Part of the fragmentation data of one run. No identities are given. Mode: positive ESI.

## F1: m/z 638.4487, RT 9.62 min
638.446	100
283.264	11
250.253	8
289.203	7
249.179	6
290.219	6
192.103	5
388.995	5
108.085	5
102.070	5
118.096	5
533.344	5
152.081	5
227.132	5
236.239	5
131.068	4
138.908	4
191.136	4
473.016	4
617.012	4
455.302	4
213.109	4
190.903	4
237.242	4
283.150	4
561.047	4
636.471	4
636.559	4

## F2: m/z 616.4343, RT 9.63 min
540.006	100
616.435	80
331.958	67
393.967	52
475.988	47
558.023	46
245.934	46
415.975	45
455.991	43
287.946	42
311.949	41
246.922	40
212.914	38
477.985	36
289.941	33
413.973	32
395.965	30
227.927	25
271.932	25
254.928	24
290.928	24
248.980	23
288.929	23
269.933	22
274.933	21
329.956	21
496.005	20
391.970	20

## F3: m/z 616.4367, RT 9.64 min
540.011	100
616.437	76
393.969	53
331.949	47
455.985	40
477.986	39
558.019	35
413.978	32
246.914	31
269.937	30
475.989	30
290.929	26
329.956	26
291.938	24
244.929	23
225.928	22
274.939	21
289.946	20
411.975	20
227.927	19
415.966	17
614.456	17
267.943	16
353.956	16
245.939	16
232.923	15
247.933	14
228.911	14

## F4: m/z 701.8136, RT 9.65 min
701.815	100
699.570	42
117.089	29
684.621	26
190.902	25
137.099	22
270.211	19
685.644	18
583.397	16
333.225	16
243.157	15
389.251	15
569.242	15
203.044	15
486.337	14
570.713	14
662.442	14
642.857	14
697.994	14
177.013	13
207.100	13
473.796	13
518.445	13
186.124	13
259.850	13
699.833	13
183.209	12
331.213	12

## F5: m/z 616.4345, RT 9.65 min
540.006	100
616.435	61
475.990	52
413.978	41
393.968	35
287.942	32
558.012	32
331.956	31
247.936	27
289.942	27
477.986	26
373.963	26
269.938	25
254.928	22
243.941	22
267.940	21
212.913	20
290.926	20
186.962	20
349.963	19
270.923	17
351.955	16
245.933	16
352.946	16
329.954	15
455.985	15
246.924	15
227.922	13

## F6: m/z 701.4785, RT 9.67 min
701.471	100
137.105	17
108.085	14
699.471	13
368.927	12
359.239	12
206.139	12
260.189	11
698.475	10
115.076	10
699.519	10
182.991	10
201.158	9
223.060	9
475.807	9
597.347	9
317.881	9
455.975	9
248.175	8
273.212	8
619.398	8
266.192	8
295.709	8
351.242	8
438.286	8
505.332	8
534.869	8
97.066	8

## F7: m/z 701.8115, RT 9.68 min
701.810	100
137.106	18
186.123	13
699.489	11
117.089	10
335.220	8
489.326	7
240.832	7
266.701	6
287.172	6
293.189	6
190.902	6
234.828	6
506.330	6
185.121	5
429.794	5
616.434	5
616.962	5
656.739	5
215.143	5
302.210	5
307.963	5
699.828	5
99.078	5
287.195	5
342.721	5
534.203	5
576.385	5

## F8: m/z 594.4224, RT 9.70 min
594.420	100
591.415	12
591.650	10
310.313	10
123.041	9
123.080	9
97.102	9
80.942	8
165.051	8
379.196	7
367.229	7
286.227	7
591.873	7
281.299	6
327.338	6
293.124	6
391.104	6
129.991	6
148.945	6
182.075	6
361.137	6
124.077	5
178.972	5
287.032	5
327.248	5
355.074	5
235.089	5
341.305	5

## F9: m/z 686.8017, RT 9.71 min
686.803	100
683.536	41
137.107	36
291.208	32
273.191	32
87.044	26
115.965	25
224.168	25
270.718	25
683.489	24
101.096	22
330.837	22
157.126	22
255.127	21
311.213	21
525.351	20
248.166	20
113.060	19
181.091	19
99.082	18
307.700	18
157.099	17
166.124	17
233.212	17
236.156	17
173.107	16
186.126	16
460.409	16

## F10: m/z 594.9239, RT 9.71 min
594.927	100
251.161	19
258.886	17
85.102	15
312.166	15
221.077	14
300.116	14
371.171	14
173.077	13
224.202	12
545.375	12
397.937	11
243.098	11
377.139	11
362.196	10
427.202	10
515.339	10
245.887	9
269.107	9
407.334	9
459.154	9
236.123	9
236.235	9
269.040	9
439.207	9
464.755	9
561.337	9
592.346	9

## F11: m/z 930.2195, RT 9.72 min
930.226	100
372.103	27
927.658	18
928.626	17
355.076	15
371.114	13
446.113	13
358.072	12
531.230	12
357.071	12
227.041	12
219.124	10
373.098	9
448.126	9
374.099	9
356.067	9
223.039	8
299.061	8
892.841	8
285.025	8
323.144	8
430.085	8
895.008	8
927.263	8
87.044	7
150.040	7
151.149	7
281.059	7

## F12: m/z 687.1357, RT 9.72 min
687.134	100
273.188	23
685.561	16
117.091	15
685.427	14
215.151	13
224.168	13
295.186	12
302.209	12
233.185	11
197.118	10
137.085	10
685.500	10
254.842	9
311.208	9
363.237	9
467.309	9
265.187	9
325.217	8
322.698	8
387.335	8
438.286	8
499.379	8
81.068	8
89.056	8
108.088	8
460.318	8
115.075	7

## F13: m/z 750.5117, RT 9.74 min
750.513	100
748.022	18
108.087	16
186.130	15
117.089	13
175.120	12
729.749	12
747.623	12
311.874	10
472.328	10
748.512	10
99.080	10
440.258	10
748.217	10
290.838	9
235.119	9
711.614	9
377.901	9
748.338	9
157.127	8
331.212	8
746.501	8
723.508	8
603.403	7
88.046	7
173.086	7
401.057	7

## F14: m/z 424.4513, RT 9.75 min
424.453	100
137.064	6
293.136	6
382.958	4
191.137	4
422.227	4
155.064	4
163.072	4
173.922	4
211.102	4
206.889	4
372.972	4
203.048	3
365.020	3
379.212	3
164.065	3
331.085	3
332.036	3
367.178	3
349.164	3
407.184	3
82.942	3
343.802	3
422.192	3
187.103	3
303.089	3
383.004	3
383.774	3

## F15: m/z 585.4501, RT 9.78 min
585.443	100
248.862	10
190.900	8
558.021	8
583.329	7
311.131	6
582.550	6
173.077	6
267.147	6
209.084	5
225.073	5
583.360	5
118.093	5
583.473	5
211.096	5
325.119	5
413.180	5
191.069	5
192.112	5
172.979	5
392.037	5
415.172	5
417.193	5
476.002	5
124.043	4
281.040	4
181.081	4
476.952	4

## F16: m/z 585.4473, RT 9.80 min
585.447	100
558.004	8
583.340	6
583.448	5
97.068	5
532.566	4
420.171	4
191.066	4
85.101	3
437.288	3
583.282	3
577.944	3
152.994	3
339.198	3
417.150	3
263.914	3
238.948	3
253.128	3
526.011	3
583.025	3
482.922	2
512.386	2
117.088	2
190.902	2
250.148	2
258.884	2
527.206	2
583.245	2

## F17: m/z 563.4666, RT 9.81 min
237.112	100
209.116	82
293.174	69
563.469	66
507.409	44
238.116	25
153.054	24
210.124	19
561.392	19
181.048	15
508.412	14
191.106	12
294.190	12
219.101	11
217.104	11
283.297	9
561.454	9
397.230	8
209.151	8
503.166	8
261.916	8
154.060	7
227.093	7
264.265	7
177.090	7
293.139	7
405.291	7
187.991	6

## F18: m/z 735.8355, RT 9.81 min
735.838	100
173.081	30
117.090	28
733.997	26
734.191	19
291.223	18
264.186	14
575.385	13
115.075	13
447.366	13
347.236	12
467.994	11
732.534	10
355.868	10
691.983	10
81.073	10
247.832	10
278.691	10
596.963	10
485.867	10
724.234	10
728.504	10
453.291	9
493.651	9
228.820	9
608.976	9
405.244	8
435.267	8

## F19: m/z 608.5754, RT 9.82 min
282.277	100
608.572	40
352.332	17
283.279	17
606.596	15
284.283	12
562.550	10
590.549	10
370.347	10
389.255	10
605.441	10
261.128	9
275.870	9
590.591	8
580.575	8
391.382	8
217.109	7
581.569	7
606.420	7
203.031	7
355.079	7
211.091	6
367.195	6
231.086	6
286.117	6
353.357	6
279.125	6
606.148	6

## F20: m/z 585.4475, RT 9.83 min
585.450	100
558.013	9
277.143	8
396.931	7
582.915	6
267.156	5
347.030	5
137.056	4
372.935	4
326.314	4
556.192	4
282.091	4
416.968	4
237.093	4
264.123	4
289.957	4
263.195	4
355.179	4
529.387	4
82.944	4
285.014	4
327.142	4
136.051	4
530.447	4
307.955	3
440.289	3
245.910	3
282.280	3

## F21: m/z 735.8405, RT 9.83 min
735.832	100
734.011	18
173.076	17
733.505	17
166.124	12
185.118	12
674.702	10
233.175	9
216.130	9
732.565	9
732.500	9
195.143	8
325.218	8
511.822	8
195.808	8
272.178	8
415.931	8
667.449	8
293.719	8
335.230	8
461.279	8
358.260	7
379.242	7
244.161	7
248.163	7
302.689	7
262.838	7
601.399	7

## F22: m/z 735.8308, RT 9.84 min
735.830	100
733.511	14
215.153	13
115.076	12
108.081	11
490.658	10
731.972	9
465.496	9
404.760	8
175.131	8
234.834	8
369.319	8
185.118	7
195.809	7
431.088	7
728.509	7
230.969	7
278.933	7
370.279	7
626.363	7
260.185	7
341.209	7
370.786	7
325.885	6
572.401	6
397.934	6
732.546	6
213.105	6

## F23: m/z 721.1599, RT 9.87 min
721.167	100
366.232	19
719.522	18
554.371	17
117.090	15
273.878	15
447.294	15
416.141	14
612.422	14
293.186	13
305.199	13
466.425	13
307.757	13
373.740	13
651.457	13
715.513	12
719.411	12
438.333	12
99.080	11
477.068	11
526.349	11
659.008	11
718.483	11
194.054	11
197.114	11
300.201	11
485.358	11
557.021	11

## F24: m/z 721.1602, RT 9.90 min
721.161	100
307.707	14
719.506	9
718.007	8
117.090	8
719.329	8
159.124	8
351.236	8
623.425	7
344.899	7
176.128	7
378.850	6
679.467	6
447.304	6
477.284	6
278.862	6
195.799	6
339.888	6
454.975	5
675.963	5
665.051	5
272.190	5
99.069	5
401.250	5
612.386	5
261.222	5

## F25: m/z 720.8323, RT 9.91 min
718.500	100
718.998	93
431.283	75
576.396	56
717.486	56
717.598	54
318.223	53
489.822	53
718.204	53
309.295	51
554.866	50
607.408	50
115.074	49
302.099	47
460.297	47
301.198	46
175.128	44
269.851	44
395.256	44
267.173	43
344.895	43
567.384	43
224.144	42
357.907	42
177.117	40
253.194	40
380.236	40
518.340	40

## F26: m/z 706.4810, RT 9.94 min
409.768	100
703.511	98
233.175	93
203.052	84
313.197	67
210.086	66
367.195	66
703.236	57
195.799	56
534.967	56
253.194	54
704.337	54
696.952	52
175.154	51
230.134	51
397.263	51
489.236	51
493.321	51
704.806	51
704.665	48
322.212	46
363.924	46
429.782	46
700.988	46
83.086	44
323.146	44
572.503	44
189.022	43

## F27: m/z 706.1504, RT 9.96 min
706.145	100
108.087	17
438.293	12
175.134	12
203.051	12
704.010	12
358.203	11
390.311	10
513.111	10
293.198	9
195.806	9
285.212	9
631.940	9
234.832	8
284.180	8
385.763	8
702.719	8
469.423	8
352.223	8
377.245	8
692.246	8
703.530	8
703.826	8
383.165	7
514.207	7
554.873	7
704.506	7
102.088	7

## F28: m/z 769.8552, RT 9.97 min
769.856	100
767.780	31
768.022	31
768.263	17
175.135	17
767.403	12
285.186	11
572.901	11
489.315	10
653.118	10
753.771	10
767.525	10
195.147	10
303.195	10
334.883	10
454.964	10
675.471	10
684.056	9
184.976	9
767.848	9
116.078	9
277.844	9
467.271	9
556.971	9
117.088	8
287.088	8
311.201	8
487.317	8

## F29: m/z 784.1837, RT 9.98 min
782.540	100
782.274	47
782.319	41
781.581	40
782.043	31
781.790	24
407.938	24
545.368	22
760.529	20
781.528	20
439.295	19
288.228	18
565.719	16
750.998	16
265.141	16
411.248	15
525.301	15
101.066	15
157.105	15
781.425	15
782.383	15
281.014	14
466.341	14
488.991	14
600.502	14
310.872	13
311.294	13
678.445	13

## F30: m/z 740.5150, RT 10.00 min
740.514	100
738.766	35
738.542	35
738.506	24
739.008	21
738.037	17
233.185	13
330.239	12
493.672	11
418.800	10
737.275	10
115.079	9
421.266	9
212.040	9
278.937	9
282.277	9
571.042	9
737.762	8
103.074	8
117.964	8
251.090	8
463.272	8
584.883	8
162.119	8
240.129	8
426.262	8
123.039	7
177.085	7

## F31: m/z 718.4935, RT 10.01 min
718.501	100
175.133	17
716.025	14
715.143	9
81.030	9
281.855	9
384.154	9
326.721	9
247.831	8
365.162	8
495.257	8
526.693	8
677.976	8
551.320	8
715.623	8
182.095	7
582.392	7
531.551	7
670.424	7
202.970	7
703.486	7
677.945	7
215.155	6
435.273	6
447.256	6
121.026	6
298.290	6
327.304	6

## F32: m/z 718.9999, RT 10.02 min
719.004	100
663.454	47
551.326	35
717.247	32
117.088	29
496.275	26
716.986	26
439.200	24
716.498	23
301.200	22
332.880	22
155.059	19
81.022	17
158.121	17
715.548	16
533.984	15
383.164	15
715.480	15
189.004	14
495.330	14
99.079	14
633.900	14
692.487	14
715.829	14
255.161	13
495.260	13

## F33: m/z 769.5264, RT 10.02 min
769.521	100
767.773	47
767.530	30
598.383	13
700.174	13
581.582	12
390.296	12
497.317	12
763.193	12
767.424	12
294.090	11
295.075	11
762.538	11
510.311	11
115.071	10
329.980	10
686.440	10
753.510	10
101.096	10
495.376	10
571.426	10
684.583	10
246.114	9
758.027	9
75.045	9
446.281	9
580.441	9
544.459	9

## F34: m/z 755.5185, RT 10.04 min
753.269	100
753.531	87
755.522	68
753.766	62
754.015	38
99.074	22
157.114	21
321.112	21
448.543	20
752.498	20
570.731	19
680.500	19
421.960	19
243.166	17
166.132	16
405.173	16
753.018	16
195.806	16
425.233	16
752.598	16
752.743	16
401.944	15
458.805	15
609.726	15
415.283	15
494.086	15
724.816	15
738.505	15

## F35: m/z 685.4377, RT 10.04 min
685.437	100
683.521	2
683.473	2
301.202	1
372.822	1
491.320	1
195.147	1
200.991	1
179.062	1
661.078	1
367.207	1
683.677	1
177.013	1
311.292	1
487.097	1
669.045	1

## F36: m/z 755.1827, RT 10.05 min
755.183	100
753.525	85
753.265	70
753.018	55
753.574	17
749.106	16
99.080	13
685.416	13
686.438	12
587.488	12
325.217	11
467.308	11
649.150	11
265.144	11
695.134	11
728.482	11
117.087	10
400.283	10
752.521	10
267.175	10
344.222	10
81.039	10
283.262	10
297.130	10
418.012	9
452.279	9
714.479	9
735.992	9

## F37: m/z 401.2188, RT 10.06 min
399.306	100
352.681	49
353.687	15
354.173	13
353.180	13
278.083	11
360.188	9
324.656	9
271.103	7
354.688	7
398.182	6
392.203	6
191.143	5
297.963	5
389.701	5
177.054	5
270.919	5
222.019	5
350.254	4
186.000	4
264.048	4
375.008	4
193.044	4
214.964	4
289.940	4
221.936	4
248.081	4
265.136	4

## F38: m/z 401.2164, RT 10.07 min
399.309	100
352.679	39
353.178	26
389.710	14
377.997	12
368.995	10
262.056	9
368.001	9
344.661	7
391.206	7
354.177	7
360.695	6
115.965	6
133.974	5
378.997	5
264.032	5
354.677	5
387.004	5
307.994	5
353.684	5
337.997	4
359.987	4
379.031	4
149.992	4
179.977	4
181.080	4
328.010	4
329.252	4

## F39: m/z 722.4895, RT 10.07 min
685.435	100
686.440	30
663.451	23
495.270	18
439.207	14
607.388	13
664.461	12
551.329	10
383.140	9
608.394	6
496.270	5
720.826	5
327.074	4
552.343	4
440.202	3
384.132	2
719.516	2
687.440	2
666.469	2
665.470	2
265.203	2
496.333	2

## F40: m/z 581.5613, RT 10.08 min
581.568	100
282.281	79
343.331	50
325.318	46
283.283	24
344.333	24
326.308	22
197.075	17
563.555	16
564.569	12
327.304	12
499.289	11
504.331	9
178.901	8
137.055	7
343.918	7
415.206	7
578.574	7
293.134	7
332.965	7
343.363	7
411.196	7
173.078	6
262.145	6
578.432	6
228.985	6
480.313	6
579.495	6

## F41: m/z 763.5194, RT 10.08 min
101.071	100
706.148	16
706.820	12
533.854	9
760.660	9
371.238	8
680.476	8
415.947	7
706.590	7
724.392	7
267.179	7
608.288	7
723.513	7
417.255	6
505.309	6
540.874	6
591.392	6
760.534	6
663.436	6
748.189	6
235.163	6
706.486	6
474.316	5
467.304	5
117.091	5
435.959	5
518.348	5
705.469	5

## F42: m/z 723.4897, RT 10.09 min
685.435	100
686.440	30
663.456	14
607.391	10
495.265	10
439.202	7
551.331	7
496.273	5
664.462	5
552.332	4
721.161	3
608.391	3
687.430	3
721.505	3
383.137	3
327.080	3
720.821	3
665.460	2
609.398	2

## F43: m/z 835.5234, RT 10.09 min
173.076	100
833.231	22
174.079	14
833.588	14
832.887	12
833.549	8
833.904	6
408.262	6
544.064	6
264.180	5
553.354	5
196.153	5
124.084	4
285.269	4
289.036	4
395.339	4
777.765	4
170.092	4
171.067	4
435.276	4
462.310	4
490.361	4
831.909	4
320.197	3
171.974	3
369.239	3
371.227	3
784.870	3

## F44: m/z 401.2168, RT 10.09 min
399.309	100
389.704	16
352.678	15
115.956	15
353.665	8
360.195	8
378.011	8
262.047	7
367.998	7
182.054	7
116.975	7
278.081	6
332.977	6
197.075	6
325.148	6
234.078	6
373.187	6
182.020	6
246.017	6
246.904	6
264.047	6
167.936	5
192.954	5
135.013	5
353.168	5
354.185	5
180.982	5
118.077	5

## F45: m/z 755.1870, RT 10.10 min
755.178	100
753.267	41
753.517	31
753.185	19
173.082	9
753.008	9
554.366	8
674.472	8
677.042	7
610.398	7
687.203	7
117.090	6
632.423	5
317.888	5
753.063	5
384.259	5
483.314	5
751.521	5
611.116	5
670.950	5
751.979	5
717.138	5
111.070	4
561.499	4

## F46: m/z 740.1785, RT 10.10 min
738.501	100
273.203	62
99.082	61
685.429	54
173.075	49
117.958	44
737.520	39
153.045	34
266.960	32
505.363	32
469.379	31
101.095	30
420.271	30
485.342	30
159.136	29
518.351	29
564.746	29
608.842	29
253.849	28
409.266	28
442.099	28
580.709	28
647.758	28
253.052	27
560.884	27
737.843	27
263.172	26
582.370	26

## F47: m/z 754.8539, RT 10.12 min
754.850	100
753.273	36
751.516	15
752.523	10
753.023	10
448.322	8
424.268	8
344.893	7
186.121	7
242.111	7
364.284	7
395.758	6
487.308	6
753.147	6
88.052	6
381.235	6
563.368	6
254.144	5
320.887	5
490.323	5
693.156	5
706.494	5
567.897	5
619.775	5

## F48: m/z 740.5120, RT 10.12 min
740.509	100
738.757	24
738.044	14
738.570	12
738.175	11
554.373	11
573.416	11
340.229	10
299.256	10
524.843	10
738.487	10
563.348	9
590.393	9
236.100	9
738.962	9
738.530	9
247.832	8
311.177	8
555.380	8
156.994	8
450.374	8
564.395	8
674.652	8
697.232	8
186.126	8
286.855	8
442.304	8
696.022	8

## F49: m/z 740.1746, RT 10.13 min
740.170	100
738.560	23
87.045	18
738.496	15
657.825	13
677.957	12
673.498	12
226.955	11
303.218	11
737.265	11
685.439	11
169.027	11
736.772	11
541.343	10
652.471	10
738.193	10
139.054	10
686.447	10
736.515	10
177.118	9
197.017	9
215.142	9
410.786	9
209.012	9
310.318	9
508.348	9
123.046	9
641.431	9

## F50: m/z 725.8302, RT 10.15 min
685.434	100
686.435	40
663.463	18
725.836	16
724.251	14
723.997	14
495.262	9
551.334	9
687.443	8
117.089	8
664.474	7
108.089	7
371.235	6
603.409	6
267.842	6
327.182	5
723.568	5
99.078	5
313.189	5
603.938	5
493.659	5
552.333	5
425.201	5
687.566	5
263.992	4
293.180	4
415.222	4
191.068	4

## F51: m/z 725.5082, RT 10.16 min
685.437	100
686.445	36
687.452	20
607.380	12
723.690	12
664.470	12
495.255	8
204.156	8
723.984	8
383.136	7
269.278	7
439.193	7
722.721	7
663.448	7
273.182	7
396.924	7
420.280	7
175.135	6
476.346	6
465.306	6
584.977	6
287.055	5
723.841	5
723.922	5
